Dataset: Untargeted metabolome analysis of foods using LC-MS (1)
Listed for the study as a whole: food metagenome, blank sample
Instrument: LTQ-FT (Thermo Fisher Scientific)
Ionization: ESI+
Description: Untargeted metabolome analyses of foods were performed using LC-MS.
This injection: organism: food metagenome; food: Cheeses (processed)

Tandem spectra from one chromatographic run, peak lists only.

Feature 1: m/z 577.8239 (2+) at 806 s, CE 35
1017.7012: I = 2 | 921.7336: I = 2 | 920.6097: I = 9 | 912.7664: I = 4 | 911.5842: I = 14 | 894.6995: I = 4 | 893.6260: I = 10 | 807.4611: I = 2 | 774.5887: I = 3 | 677.4997: I = 2 | 569.1160: I = 100 | 560.4537: I = 5 | 509.5742: I = 26 | 505.0851: I = 3 | 244.2403: I = 7 | 235.2559: I = 3

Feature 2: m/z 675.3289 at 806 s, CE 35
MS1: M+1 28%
658.4343: I = 100 | 657.6307: I = 27 | 656.4284: I = 2 | 640.2271: I = 7 | 616.3868: I = 2 | 546.3955: I = 35 | 529.4933: I = 8 | 528.3450: I = 49 | 511.3467: I = 19 | 500.4506: I = 9 | 483.3059: I = 4 | 473.3605: I = 2 | 472.3353: I = 13 | 459.3228: I = 3 | 458.2112: I = 7 | 454.3120: I = 3 | 440.2872: I = 3 | 399.2684: I = 8 | 382.3882: I = 5 | 286.2357: I = 4 | 269.0688: I = 4 | 241.1236: I = 4

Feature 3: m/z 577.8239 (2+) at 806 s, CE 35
921.6726: I = 4 | 920.5952: I = 7 | 912.5993: I = 5 | 911.5881: I = 12 | 894.5836: I = 4 | 893.5764: I = 9 | 807.5195: I = 2 | 679.5685: I = 3 | 570.0278: I = 11 | 569.1380: I = 100 | 560.4747: I = 4 | 559.7965: I = 2 | 510.4485: I = 3 | 509.6175: I = 27 | 505.0526: I = 2 | 244.1077: I = 7 | 235.2278: I = 3

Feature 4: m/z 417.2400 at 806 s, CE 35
408.5037: I = 8 | 400.2671: I = 93 | 399.1314: I = 21 | 394.3446: I = 2 | 389.9115: I = 4 | 382.3605: I = 3 | 381.2632: I = 11 | 373.1801: I = 2 | 358.2527: I = 5 | 304.2760: I = 100 | 288.3084: I = 9 | 287.3185: I = 18 | 286.1625: I = 44 | 269.0381: I = 17 | 243.1869: I = 4 | 241.2017: I = 7 | 227.0643: I = 6 | 203.0316: I = 18 | 201.0540: I = 4 | 173.0867: I = 10 | 157.1118: I = 10 | 147.1612: I = 2

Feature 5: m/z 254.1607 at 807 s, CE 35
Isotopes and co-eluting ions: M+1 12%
237.1475: I = 59 | 220.1798: I = 3 | 212.1238: I = 5 | 195.0572: I = 100 | 194.1734: I = 84

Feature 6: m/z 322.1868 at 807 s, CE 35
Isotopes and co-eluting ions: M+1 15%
312.7677: I = 4 | 305.2106: I = 100 | 304.3073: I = 23 | 288.2435: I = 3 | 287.2220: I = 9 | 263.1840: I = 14 | 262.2072: I = 7 | 190.0956: I = 13 | 175.0851: I = 18 | 158.0989: I = 6 | 156.9848: I = 8 | 139.9725: I = 3

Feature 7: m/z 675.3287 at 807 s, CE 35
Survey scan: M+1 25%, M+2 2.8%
658.4431: I = 100 | 657.5923: I = 32 | 656.3887: I = 4 | 640.4156: I = 4 | 546.3794: I = 40 | 529.3396: I = 8 | 528.3593: I = 52 | 511.4639: I = 18 | 500.5115: I = 9 | 483.2853: I = 3 | 473.2498: I = 4 | 472.3243: I = 14 | 459.2756: I = 3 | 458.2128: I = 12 | 440.2152: I = 3 | 399.2151: I = 10 | 382.2385: I = 5 | 371.2822: I = 3 | 355.2839: I = 2 | 286.2131: I = 5 | 269.1641: I = 7 | 241.1575: I = 4

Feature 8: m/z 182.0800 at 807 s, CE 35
164.9686: I = 100 | 135.9752: I = 18

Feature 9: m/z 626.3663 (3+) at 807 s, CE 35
873.8433: I = 5 | 824.7033: I = 6 | 824.0629: I = 9 | 759.7596: I = 3 | 647.2121: I = 14 | 614.5950: I = 3 | 585.3624: I = 3 | 582.9711: I = 100 | 577.1714: I = 10 | 573.6570: I = 9 | 549.9359: I = 20 | 544.0160: I = 2 | 519.4547: I = 2

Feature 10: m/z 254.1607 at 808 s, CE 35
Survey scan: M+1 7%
237.1079: I = 51 | 220.0746: I = 4 | 212.2006: I = 5 | 195.0474: I = 100 | 194.0932: I = 68

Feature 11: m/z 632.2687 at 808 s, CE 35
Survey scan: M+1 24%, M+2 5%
615.4227: I = 100 | 614.4162: I = 31 | 613.7652: I = 3 | 597.3052: I = 18 | 567.4161: I = 3 | 549.3646: I = 3 | 539.4279: I = 13 | 538.2878: I = 4 | 501.4114: I = 10 | 500.3616: I = 2 | 484.3713: I = 4 | 483.3295: I = 36 | 466.3595: I = 12 | 465.3011: I = 23 | 448.2521: I = 3 | 392.3453: I = 9 | 369.2040: I = 19 | 351.1933: I = 4 | 264.1364: I = 9 | 247.0177: I = 3

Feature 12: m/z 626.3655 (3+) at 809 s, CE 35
873.8277: I = 3 | 824.3633: I = 11 | 759.7764: I = 4 | 647.2795: I = 12 | 614.7475: I = 3 | 585.4360: I = 3 | 584.4422: I = 2 | 583.0792: I = 100 | 577.6781: I = 5 | 577.0361: I = 5 | 573.7028: I = 5 | 550.0554: I = 21 | 519.5352: I = 2

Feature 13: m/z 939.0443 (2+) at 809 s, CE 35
1625.0951: I = 15 | 1623.9349: I = 28 | 1496.9307: I = 16 | 1495.8380: I = 37 | 1358.7687: I = 21 | 1293.9232: I = 23 | 1292.8307: I = 70 | 1274.8390: I = 14 | 1122.7958: I = 10 | 1020.6021: I = 21 | 994.7754: I = 16 | 930.3669: I = 18 | 921.8674: I = 25 | 921.0606: I = 15 | 873.7744: I = 100 | 864.9325: I = 40 | 857.6569: I = 29 | 824.2360: I = 41 | 815.2823: I = 14 | 759.6367: I = 17 | 585.3792: I = 23 | 364.3820: I = 18

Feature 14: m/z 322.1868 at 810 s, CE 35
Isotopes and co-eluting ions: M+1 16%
305.3002: I = 100 | 304.2235: I = 20 | 288.2060: I = 4 | 287.2352: I = 9 | 263.2515: I = 16 | 262.1982: I = 7 | 190.1198: I = 14 | 175.0942: I = 18 | 158.0158: I = 6 | 157.1238: I = 8 | 140.0081: I = 3

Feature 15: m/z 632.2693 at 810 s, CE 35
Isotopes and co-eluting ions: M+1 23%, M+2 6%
615.4373: I = 100 | 614.3366: I = 34 | 597.3034: I = 22 | 579.3472: I = 3 | 567.3445: I = 3 | 549.3475: I = 3 | 539.4432: I = 11 | 538.5507: I = 5 | 501.3450: I = 10 | 484.3694: I = 3 | 483.2860: I = 38 | 466.3206: I = 15 | 465.2871: I = 25 | 448.2918: I = 3 | 392.3290: I = 7 | 375.2985: I = 2 | 369.1916: I = 19 | 351.3179: I = 4 | 264.1394: I = 8 | 246.9945: I = 5

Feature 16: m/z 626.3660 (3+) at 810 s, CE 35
873.8900: I = 3 | 824.3235: I = 12 | 759.7549: I = 3 | 647.2646: I = 10 | 614.8672: I = 5 | 585.3220: I = 3 | 583.0413: I = 100 | 577.1373: I = 10 | 573.7097: I = 8 | 567.9236: I = 2 | 550.0378: I = 19

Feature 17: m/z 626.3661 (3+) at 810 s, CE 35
873.9265: I = 5 | 824.2764: I = 17 | 759.7626: I = 5 | 680.2294: I = 2 | 647.2055: I = 16 | 614.8049: I = 5 | 585.2531: I = 4 | 583.7299: I = 2 | 582.9379: I = 100 | 577.1227: I = 8 | 573.6155: I = 8 | 568.1942: I = 2 | 562.0720: I = 2 | 549.9708: I = 25

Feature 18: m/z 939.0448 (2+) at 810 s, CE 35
1625.0392: I = 11 | 1623.9762: I = 17 | 1496.8702: I = 16 | 1495.8888: I = 23 | 1358.8142: I = 17 | 1293.8810: I = 30 | 1292.7969: I = 47 | 1122.8035: I = 12 | 1020.6399: I = 18 | 994.7715: I = 11 | 930.4356: I = 38 | 922.3292: I = 16 | 921.3988: I = 24 | 873.8314: I = 100 | 865.6546: I = 15 | 864.9246: I = 32 | 857.5747: I = 29 | 824.2832: I = 39 | 815.4279: I = 17 | 759.9371: I = 15 | 585.3600: I = 17 | 364.3389: I = 13

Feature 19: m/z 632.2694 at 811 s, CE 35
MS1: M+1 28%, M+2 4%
615.4081: I = 100 | 614.3516: I = 29 | 597.4511: I = 18 | 567.3707: I = 3 | 549.4047: I = 4 | 539.4695: I = 10 | 538.4663: I = 3 | 501.4017: I = 8 | 484.3329: I = 3 | 483.3263: I = 37 | 466.4033: I = 14 | 465.2911: I = 20 | 392.2286: I = 7 | 375.2676: I = 2 | 369.1584: I = 18 | 351.3085: I = 5 | 264.0997: I = 6 | 246.8135: I = 5

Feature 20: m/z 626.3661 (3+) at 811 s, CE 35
873.9431: I = 4 | 824.4157: I = 12 | 759.5157: I = 3 | 680.2280: I = 2 | 647.2576: I = 11 | 615.1046: I = 3 | 585.2653: I = 3 | 583.0760: I = 100 | 577.2142: I = 7 | 573.6985: I = 7 | 549.9574: I = 23

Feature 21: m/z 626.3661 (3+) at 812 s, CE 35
873.8834: I = 5 | 824.3472: I = 14 | 647.2193: I = 13 | 614.7252: I = 4 | 585.3809: I = 3 | 582.9910: I = 100 | 577.1799: I = 9 | 573.7515: I = 8 | 567.9117: I = 3 | 549.9326: I = 19 | 544.3187: I = 3

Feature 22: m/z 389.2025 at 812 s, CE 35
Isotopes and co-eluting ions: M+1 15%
379.6595: I = 2 | 371.1541: I = 100 | 353.1723: I = 3 | 147.0152: I = 13

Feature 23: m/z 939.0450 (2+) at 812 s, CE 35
1624.9496: I = 16 | 1623.9430: I = 15 | 1496.9391: I = 19 | 1495.8846: I = 30 | 1358.8188: I = 15 | 1293.8740: I = 24 | 1292.8599: I = 52 | 1020.5263: I = 19 | 930.7798: I = 17 | 930.1367: I = 21 | 922.2682: I = 21 | 921.4131: I = 26 | 873.8834: I = 100 | 865.6264: I = 15 | 864.8864: I = 31 | 858.6500: I = 12 | 857.6758: I = 23 | 824.3488: I = 39 | 815.3152: I = 18 | 585.4000: I = 11 | 454.2437: I = 10 | 364.3040: I = 12

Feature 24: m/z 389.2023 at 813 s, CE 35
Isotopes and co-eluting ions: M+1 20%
371.1544: I = 100 | 353.2591: I = 3 | 147.0124: I = 16

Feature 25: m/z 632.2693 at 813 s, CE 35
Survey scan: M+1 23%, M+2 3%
616.4354: I = 58 | 615.3837: I = 100 | 614.3322: I = 24 | 598.4102: I = 11 | 597.3553: I = 16 | 596.6068: I = 4 | 540.4803: I = 5 | 539.4020: I = 14 | 538.4092: I = 4 | 501.4012: I = 7 | 484.4323: I = 20 | 483.3073: I = 31 | 467.3668: I = 7 | 466.3285: I = 21 | 465.2931: I = 23 | 393.3644: I = 4 | 392.2648: I = 9 | 370.2685: I = 5 | 369.1508: I = 24 | 351.2365: I = 4 | 264.0408: I = 13 | 247.0468: I = 4

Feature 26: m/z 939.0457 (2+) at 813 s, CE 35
1625.0153: I = 12 | 1623.9924: I = 27 | 1496.8918: I = 24 | 1495.8907: I = 27 | 1358.7261: I = 13 | 1293.8414: I = 31 | 1292.7965: I = 48 | 1122.7305: I = 12 | 1020.6026: I = 21 | 930.3824: I = 35 | 922.2894: I = 22 | 921.5082: I = 29 | 873.8705: I = 100 | 864.9781: I = 35 | 859.8246: I = 14 | 858.7126: I = 12 | 857.7222: I = 25 | 824.8243: I = 20 | 824.0661: I = 24 | 815.1864: I = 11 | 585.4160: I = 20 | 364.3646: I = 13

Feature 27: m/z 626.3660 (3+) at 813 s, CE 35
874.0894: I = 4 | 825.2394: I = 2 | 824.3278: I = 10 | 759.7177: I = 4 | 647.2667: I = 11 | 614.7643: I = 4 | 585.3777: I = 2 | 583.1568: I = 100 | 577.1402: I = 6 | 573.7335: I = 6 | 550.0965: I = 21

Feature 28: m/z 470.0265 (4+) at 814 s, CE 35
582.9534: I = 100 | 549.9335: I = 59 | 507.0248: I = 2 | 437.3972: I = 28 | 430.3944: I = 7 | 412.6082: I = 8

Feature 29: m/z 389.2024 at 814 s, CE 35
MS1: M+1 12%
371.1620: I = 100 | 353.2251: I = 3 | 147.0417: I = 14 | 130.0226: I = 3

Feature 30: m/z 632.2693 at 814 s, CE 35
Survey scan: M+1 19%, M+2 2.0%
616.4167: I = 39 | 615.3696: I = 100 | 614.4964: I = 36 | 598.3500: I = 9 | 597.2580: I = 20 | 567.3091: I = 3 | 549.3620: I = 4 | 540.4240: I = 4 | 539.3853: I = 9 | 538.4074: I = 4 | 502.4188: I = 4 | 501.2958: I = 8 | 484.3190: I = 15 | 483.3170: I = 34 | 467.3076: I = 5 | 466.3090: I = 21 | 465.2996: I = 23 | 392.3645: I = 8 | 370.1881: I = 5 | 369.1412: I = 20 | 351.3020: I = 4 | 264.0707: I = 10
